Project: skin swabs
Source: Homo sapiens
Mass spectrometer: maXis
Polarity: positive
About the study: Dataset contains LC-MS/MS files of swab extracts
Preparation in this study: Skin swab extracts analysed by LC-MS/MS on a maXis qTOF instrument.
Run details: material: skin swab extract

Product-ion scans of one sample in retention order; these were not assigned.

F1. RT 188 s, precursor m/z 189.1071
+++, above 30% of base peak: m/z 125.0963,171.1027,189.1107
+, below 10%: m/z 97.1018,98.1027,101.0955,107.0847,111.0758,126.1033,135.0806,142.0211,143.1051,147.1005,153.0905,153.1072,170.1112,171.0681,172.0453,172.1017

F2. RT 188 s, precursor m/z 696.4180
+++, above 30% of base peak: m/z 134.0922,186.1382,200.1488,201.1213,212.1415,228.1081,258.1455,261.1282,263.1065,329.1875,368.1921,430.2113,443.2108,454.2189,489.2964,590.3216,604.3210,611.2837,620.3017,623.3015,631.6376,650.8409,651.3450,660.2927,664.5118,665.0715,679.4306,693.3409

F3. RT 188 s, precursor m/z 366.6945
+++, above 30% of base peak: m/z 365.1205
++, 10-30%: m/z 166.1677
+, below 10%: m/z 169.0879,199.1123,209.0772,218.1091,225.0939,243.1014,251.0833,265.1537,301.0478,306.1736,311.1650,315.0775,339.1730

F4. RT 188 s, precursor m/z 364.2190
+++, above 30% of base peak: m/z 89.0593,133.0851,177.1141
++, 10-30%: m/z 265.1683
+, below 10%: m/z 87.0411,90.0655,102.0664,103.0753,124.0763,131.0679,155.0989,165.0493,199.1226,207.1245,208.0853,221.1389,228.1246,229.0879,243.1531,275.0064,310.1917,323.1689,327.2023,347.2000,362.2040,362.2303,362.6945,362.7171

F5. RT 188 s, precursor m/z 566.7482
+++, above 30% of base peak: m/z 186.1260,229.1193,467.3081,469.7824,470.2812,472.2534,472.7584,473.3344,476.6895,480.1667,493.2794,506.2175,534.6163
++, 10-30%: m/z 85.0475,177.1106,209.1057,266.1543,341.1201,377.1472,379.1675,384.1903,392.1949,419.2278,428.2364,446.7618,481.8198,537.8480,551.3008

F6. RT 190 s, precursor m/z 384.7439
+++, above 30% of base peak: m/z 89.0581,90.0616,103.0388,113.0632,130.0847,131.0683,133.0834,134.0952,175.0956,177.1078,178.1193,183.0493,183.0953,188.1579,196.1000,206.1353,219.0852,220.1275,266.1565,281.0831,291.1549,301.1347,341.1390,344.2142,348.1448,373.7114,377.7328,383.1696

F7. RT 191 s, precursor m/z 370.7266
+++, above 30% of base peak: m/z 89.0585,89.0814,101.0608,102.0621,103.0741,133.0859,177.1117,221.1414,269.1764
++, 10-30%: m/z 109.0999,131.0681,178.1198,183.0962,190.1201,191.0994,199.1193,204.0632,218.8334,241.1734,251.1599,280.8272,307.2125,325.0314,327.1931,337.1240,356.2065,362.7126,369.1843

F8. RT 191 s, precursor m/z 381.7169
+++, above 30% of base peak: m/z 133.0858
++, 10-30%: m/z 89.0570,121.0974,132.1018,134.0890,144.0749,151.0639,171.1176,177.1061,178.1170,193.0883,200.1377,221.1426,232.1290,243.1506,276.1545,313.3281,329.1732,345.0621,362.3912,362.7250,363.1587,365.2004,365.2491,373.2120,373.7182,380.1339,380.1979

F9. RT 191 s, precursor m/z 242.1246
+++, above 30% of base peak: m/z 168.0580,242.1286
++, 10-30%: m/z 186.0646
+, below 10%: m/z 122.1059,123.0832,133.0911,168.1320,169.0604,170.0557,177.1262,181.0866,187.0756,198.1837

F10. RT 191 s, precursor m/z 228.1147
+++, above 30% of base peak: m/z 108.0480,183.1020,204.9650,209.1558,211.1432
++, 10-30%: m/z 109.0968

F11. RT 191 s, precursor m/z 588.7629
+++, above 30% of base peak: m/z 227.1018,461.7828,489.3103,491.7900,492.8121,494.2706,506.2876,511.3351,523.2672,550.3137,552.7836,566.9532
++, 10-30%: m/z 98.9838,129.0962,133.0774,177.1073,181.0951,199.1085,215.0925,247.0832,349.1637,384.2432,400.2156,427.7417,542.2257,557.2433,572.2957,586.1382

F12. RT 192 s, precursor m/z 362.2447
+++, above 30% of base peak: m/z 308.2250,326.2333
++, 10-30%: m/z 80.9474,91.0582,93.0719,95.0826,109.1053,131.0837,133.1078,138.0942,145.0958,147.1149,189.1711,217.1819,221.1828,230.1444,231.1746,234.1905,251.2004,263.2044,280.2349,299.2046,324.2142,342.2170,345.2008,346.2474,347.2135,360.2444

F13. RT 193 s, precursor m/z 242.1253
+++, above 30% of base peak: m/z 168.0566,186.0646
++, 10-30%: m/z 170.0646,181.0788,223.1273
+, below 10%: m/z 207.1037

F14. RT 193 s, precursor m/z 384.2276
+++, above 30% of base peak: m/z 89.0593,133.0853,177.1100,221.1367
++, 10-30%: m/z 155.0984,175.0959,223.1565,325.2217
+, below 10%: m/z 90.0697,124.0777,131.0738,178.1151,190.1214,200.8630,239.1475,263.1982,265.1577,274.1005,283.1840,309.1877,311.0766,313.1139,321.1602,326.2295,331.1896,360.1059,371.2305,382.2167

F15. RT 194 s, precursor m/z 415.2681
+++, above 30% of base peak: m/z 95.0599,110.0286,133.0854,135.0990,138.1131,144.0835,177.1133,221.1373,228.1208,281.1295,299.2041,333.1999,340.1038,352.1219,353.1838,365.1024,369.1821,370.0826,372.1401,375.0522,376.0320,379.2567,384.2224,393.2220,398.2336,412.5064,413.2169,413.3242

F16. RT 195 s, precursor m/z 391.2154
+++, above 30% of base peak: m/z 103.0405,103.0755,133.0835,139.1091,177.1149,196.1368,265.1661,287.1769,293.1173,313.1771,376.3143,384.2357
++, 10-30%: m/z 89.0597,119.0630,207.1053,221.1131,221.1327,239.1497,265.1186,267.1955,297.1708,330.1551,355.1367,371.2259,373.3093,389.1701
+, below 10%: m/z 135.0692

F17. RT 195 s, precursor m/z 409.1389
+++, above 30% of base peak: m/z 409.1450
++, 10-30%: m/z 89.0593,133.0847,177.1157
+, below 10%: m/z 90.0639,102.0686,103.0742,125.0813,134.0856,168.1073,176.1051,178.1146,179.1156,184.1023,195.0916,199.1072,200.1288,217.1125,219.1420,223.1451,229.1084,235.1115,373.1665,389.2000,397.2493,400.2388,402.2123,407.1260

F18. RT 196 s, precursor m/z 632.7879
+++, above 30% of base peak: m/z 177.1076,188.1048,533.3446,533.8409,535.8185,538.2965,539.2940,575.7958
++, 10-30%: m/z 129.1023,133.0848,187.0954,234.1256,243.1453,294.9253,309.1972,325.1719,381.7059,505.8121,521.2294,536.8201,537.3291,586.7840,589.2678,592.7283,617.4000,623.9874,628.8514,629.4937

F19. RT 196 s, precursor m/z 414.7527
+++, above 30% of base peak: m/z 133.0865,177.1130
++, 10-30%: m/z 89.0568,155.1006,199.1249,265.1610,309.1877,397.2439,406.2549,406.7486
+, below 10%: m/z 124.0787,134.0930,144.0792,178.1170,188.1035,210.1208,219.1203,233.1520,243.1574,251.1421,252.1602,287.1768,307.1609,314.1710,327.1682,384.2429,399.2603,407.2528

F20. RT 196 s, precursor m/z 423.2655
+++, above 30% of base peak: m/z 89.0598,133.0861,177.1107,265.1643,406.2451,415.2613,417.2503
++, 10-30%: m/z 103.0415,134.0913,178.1174,199.1201,221.1379,228.1320,263.1500,287.1716,298.1673,327.2058,353.2200,362.2246,371.2304,384.2315,384.7370,397.2462,406.7608,407.2562,414.7593,415.7610,417.7369

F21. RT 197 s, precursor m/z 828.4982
+++, above 30% of base peak: m/z 87.0461,133.0840,811.4745
++, 10-30%: m/z 89.0555,109.0995,134.1072,144.0758,176.0998,177.1131,219.1376,221.1362,231.0906,304.1708,315.1945,341.6763,371.2221,386.2096,399.1796,406.2160,444.2381,467.2192,495.1899,640.8325,662.7456,807.5666,821.8440,826.1271,826.3776

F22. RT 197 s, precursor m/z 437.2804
+++, above 30% of base peak: m/z 89.0687,102.0671,133.0834,177.1124,181.0162,241.1388,271.1149,304.1828,363.1254,366.8824,384.2320,413.8340,415.2634,419.1976,428.7103,428.7856,432.2146,435.2533
++, 10-30%: m/z 251.1334,265.1610,266.2431,309.1927,373.2197,416.0047,418.2454,423.1270

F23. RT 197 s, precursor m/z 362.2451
+++, above 30% of base peak: m/z 326.2336
++, 10-30%: m/z 109.1014,243.1601,251.2005,308.2209,327.2352,344.2402
+, below 10%: m/z 95.0855,105.0400,107.0915,111.1139,123.1161,125.0962,135.1147,137.1313,139.1117,149.1316,159.1153,169.1198,173.1306,215.1804,233.1868,234.2004,252.1993,268.1884,269.2155,280.2304,345.2426

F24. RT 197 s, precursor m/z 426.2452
+++, above 30% of base peak: m/z 89.0592,133.0853,144.0782,188.1027,210.1203,417.2367,417.7362
++, 10-30%: m/z 128.1304,134.0858,177.1092,186.0890,189.0502,233.0788,237.1630,240.1149,251.1549,254.1394,267.1800,302.1685,309.2244,336.2119,383.2643,389.2003,393.2038,406.2557,406.7509,415.2766,418.2332

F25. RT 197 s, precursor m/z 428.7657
+++, above 30% of base peak: m/z 89.0596,133.0803,144.0765,177.1114,188.0911,201.1109,210.1254,222.1359,224.1749,228.1197,231.9350,233.1293,235.1211,243.1591,383.2728,397.2498,414.2151,421.7573,426.2869
++, 10-30%: m/z 103.0391,232.1229,243.1165,311.1681,369.2503,398.2451,399.7427,422.2527,427.2514

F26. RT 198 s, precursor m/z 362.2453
+++, above 30% of base peak: m/z 308.2202,326.2323
++, 10-30%: m/z 233.1858,251.1966,327.2345,344.2414,362.2502
+, below 10%: m/z 76.0411,109.0984,113.0987,144.0836,149.1336,151.1091,159.1130,191.1852,214.1462,215.1803,228.1508,231.1743,243.1566,251.2900,252.1982,268.1939,269.2014,309.2321,326.4031,345.2515,347.1353

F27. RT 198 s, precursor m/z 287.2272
+++, above 30% of base peak: m/z 184.1694
++, 10-30%: m/z 185.1737
+, below 10%: m/z 116.0699,174.1049,207.1384,213.1596,223.1304,269.1637,276.1201

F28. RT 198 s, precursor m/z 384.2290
+++, above 30% of base peak: m/z 384.2337
++, 10-30%: m/z 298.1829
+, below 10%: m/z 114.0920,145.0914,179.0820,186.1090,198.1162,213.0792,251.2016,269.1753,272.1030,278.1398,325.1635,339.1872,349.2179,355.0915,367.1376,367.2097,369.2263,382.2041,382.2859

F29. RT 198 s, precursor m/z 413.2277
+++, above 30% of base peak: m/z 103.0402,103.0708,133.0865,147.0931,177.1162,413.2275
++, 10-30%: m/z 90.0605,104.0391,110.0571,131.0674,173.0798,208.0969,210.1472,228.1259,249.1044,260.2032,283.1704,285.0167,287.0748,295.1701,327.2005,340.1874,343.1089,349.1552,357.2180,391.7524
+, below 10%: m/z 258.1063,295.2213

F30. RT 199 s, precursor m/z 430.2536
+++, above 30% of base peak: m/z 89.0594,133.0852,177.1112
++, 10-30%: m/z 155.1002,199.1244,221.1382
+, below 10%: m/z 90.0632,102.0660,107.0725,117.0935,130.0883,131.0687,133.1235,134.0889,143.1038,164.1038,178.1193,203.1346,219.1211,222.1384,228.1214,235.1055,243.1500,265.1665,283.1815,370.2484,428.2228,428.2582

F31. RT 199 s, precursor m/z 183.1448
+++, above 30% of base peak: m/z 156.1378
+, below 10%: m/z 97.9783,117.9894,141.9562,143.0871,157.1417,159.9484,159.9680

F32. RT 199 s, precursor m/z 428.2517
+++, above 30% of base peak: m/z 89.0590,133.0850,177.1113
++, 10-30%: m/z 102.0671,221.1374
+, below 10%: m/z 87.0461,103.0495,117.0901,133.0567,134.0870,146.0918,147.1028,155.0965,159.1013,168.1104,203.1284,205.1389,212.1478,221.2108,224.1983,235.1181,243.1560,265.1653,309.1938,311.0046,353.2171,387.2304,412.2212

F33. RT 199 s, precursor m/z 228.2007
+++, above 30% of base peak: m/z 183.1501,211.0893
++, 10-30%: m/z 109.0644,123.0426,145.9290,149.0651,156.1398,175.0954,182.1206,186.9511,209.0905,210.1124,211.0452

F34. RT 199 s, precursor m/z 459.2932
+++, above 30% of base peak: m/z 87.0453,88.0446,89.0602,103.0760,131.0695,133.0875,136.0707,221.1378,235.1293,252.1108,256.1287,266.1702,343.1547,351.1946,355.0837,389.2242,395.8718,399.2634,401.1648,402.1954,417.7000,419.7531,429.2767,439.2272,440.2329,447.7424,450.7858,457.7389

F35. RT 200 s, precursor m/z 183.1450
+++, above 30% of base peak: m/z 156.1387,183.1486
+, below 10%: m/z 97.9679,141.9588,142.9641,157.1418,159.9689,161.1009

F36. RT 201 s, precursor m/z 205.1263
+++, above 30% of base peak: m/z 205.1295
++, 10-30%: m/z 76.0746,174.1088
+, below 10%: m/z 102.0527,164.0918,178.0882,188.1338

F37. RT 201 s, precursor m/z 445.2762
+++, above 30% of base peak: m/z 89.0563,133.0845,193.0493,237.0763,427.2937,428.2950,431.1922
++, 10-30%: m/z 87.0419,103.0780,113.0588,117.0812,121.0273,121.0860,124.9938,131.0686,177.1118,221.1394,228.1289,251.1454,252.1700,256.1268,286.1436,301.3453,333.2086,334.8582,337.2244,395.2179,429.2865

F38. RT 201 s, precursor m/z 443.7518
+++, above 30% of base peak: m/z 89.0596,101.0631,103.0399,104.0415,133.0841,145.0890,179.1122,191.1269,199.1187,211.1336,259.1615,288.1240,293.1967,383.2211,400.3974,427.2833,428.3016,428.7669,440.9924,441.2451
++, 10-30%: m/z 137.0602,166.0812,177.1068,191.1588,247.1005,279.0914,370.2546,414.8644

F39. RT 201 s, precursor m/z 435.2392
+++, above 30% of base peak: m/z 90.0643,133.0831,133.1135,147.0535,177.0872,177.1044,198.1157,199.1238,228.1239
++, 10-30%: m/z 103.0398,134.0887,156.1082,177.1264,191.1388,195.0569,211.0930,219.1007,221.1308,243.1604,261.1110,275.0438,297.1829,307.1825,325.1281,362.2230,417.2246,433.1767,433.3731

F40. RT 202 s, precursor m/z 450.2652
+++, above 30% of base peak: m/z 89.0590,133.0855,177.1105
++, 10-30%: m/z 131.0706,193.0477,237.0773,431.1888,450.2711
+, below 10%: m/z 102.0663,124.0769,133.1173,144.0727,155.0998,168.1095,175.0938,183.1044,194.0432,199.1242,237.0483,265.1713,287.1695,309.1938,310.1938,311.2056,328.2061,384.1537,387.0845,391.1864

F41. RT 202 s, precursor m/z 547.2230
+++, above 30% of base peak: m/z 117.0899,129.0967,155.1053,177.1121,227.1520,233.1363,235.1472,251.1480,263.1412,277.1761,295.0784,297.1279,312.1936,316.1292,317.6789,340.0068,360.2512,361.0639,371.2374,421.1609,425.1740,433.2131,442.1665,453.2798,465.7701,470.9819,474.0807,515.9534

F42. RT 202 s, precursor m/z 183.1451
+++, above 30% of base peak: m/z 113.9596,125.0787,141.9572,143.0845,156.1360,159.9711
++, 10-30%: m/z 87.0256,102.0365,118.9467,166.0853

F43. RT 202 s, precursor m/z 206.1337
+++, above 30% of base peak: m/z 99.0417,188.1243,189.1392
++, 10-30%: m/z 169.0270

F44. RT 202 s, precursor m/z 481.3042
+++, above 30% of base peak: m/z 89.0615,133.0849,235.1470,238.1487,255.1288,279.1183,393.2295,410.9230,450.2689,479.2384
++, 10-30%: m/z 115.0789,130.0967,155.1017,156.0752,170.1028,177.0875,180.1343,236.1295,245.1417,275.1270,290.1167,294.6786,296.1776,367.1488,373.2150,439.2649,464.1237,479.7325

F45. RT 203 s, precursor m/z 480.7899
+++, above 30% of base peak: m/z 89.0600,133.0860,177.1136
++, 10-30%: m/z 166.0907,199.1260,221.1391,243.1517,265.1646,472.7923,479.2425
+, below 10%: m/z 117.0873,131.0675,134.0881,210.1154,219.1178,222.1408,230.1593,232.1221,239.1474,263.1540,309.1942,353.2124,371.2275,397.2417,472.2850,473.3077

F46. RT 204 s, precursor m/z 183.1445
+++, above 30% of base peak: m/z 97.9688,141.9585,156.1387,161.0984
++, 10-30%: m/z 124.1218,125.0794,144.0871

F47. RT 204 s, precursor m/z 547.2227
+++, above 30% of base peak: m/z 131.0731,270.1324,303.1266,329.2089,516.2551,544.3272,544.3660,547.2305
++, 10-30%: m/z 133.0824,181.1336,228.1182,238.1579,257.0666,296.1319,340.2148,343.1892,345.0782,376.1768,394.2488,434.7530,469.2123,477.3173,478.1123,491.2038,491.2703,494.2635,511.2994,528.2144

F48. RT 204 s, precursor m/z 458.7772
+++, above 30% of base peak: m/z 89.0583,103.0394,113.0598,177.1115,221.1474,257.1318,441.2675
++, 10-30%: m/z 101.0585,117.0545,119.0707,131.0713,133.0856,191.0883,205.0980,208.0959,209.1151,264.1632,273.1688,307.2171,309.1751,325.1359,328.2087,340.0263,383.1636,435.1983,437.2820,444.6954,456.3097

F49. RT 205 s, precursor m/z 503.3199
+++, above 30% of base peak: m/z 89.0615,133.0853,177.1158,440.2433,501.7956
++, 10-30%: m/z 116.0735,117.0950,135.0937,158.0604,178.1142,196.0848,199.1270,223.1573,228.1242,229.1176,243.1573,255.9798,276.1579,307.1853,430.9443,438.2536,453.1984,462.8969,472.7772,474.2234,485.2884,496.9782,501.2688

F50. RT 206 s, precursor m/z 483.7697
+++, above 30% of base peak: m/z 89.0563,133.0806,148.1057,165.1007,177.1102,178.1151,184.0051,193.0335,199.1335,212.1097,228.1332,239.1443,254.1499,265.1613,279.1060,284.0622,287.1786,402.2131,415.2670,416.2484,439.7404,467.2172,469.3029,473.7911,479.2520
++, 10-30%: m/z 189.0411,288.1558,371.1782

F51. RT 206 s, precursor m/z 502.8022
+++, above 30% of base peak: m/z 89.0595,133.0856,177.1110
++, 10-30%: m/z 155.0992,175.0970,199.1246,221.1387,232.1261,265.1602,309.1916,397.2418,494.3013,494.8102
+, below 10%: m/z 90.0617,131.0680,135.0858,157.0764,188.0986,189.1068,228.1191,243.1513,254.1478,287.1683,298.1679,328.2072,353.2130,495.3099,501.2656
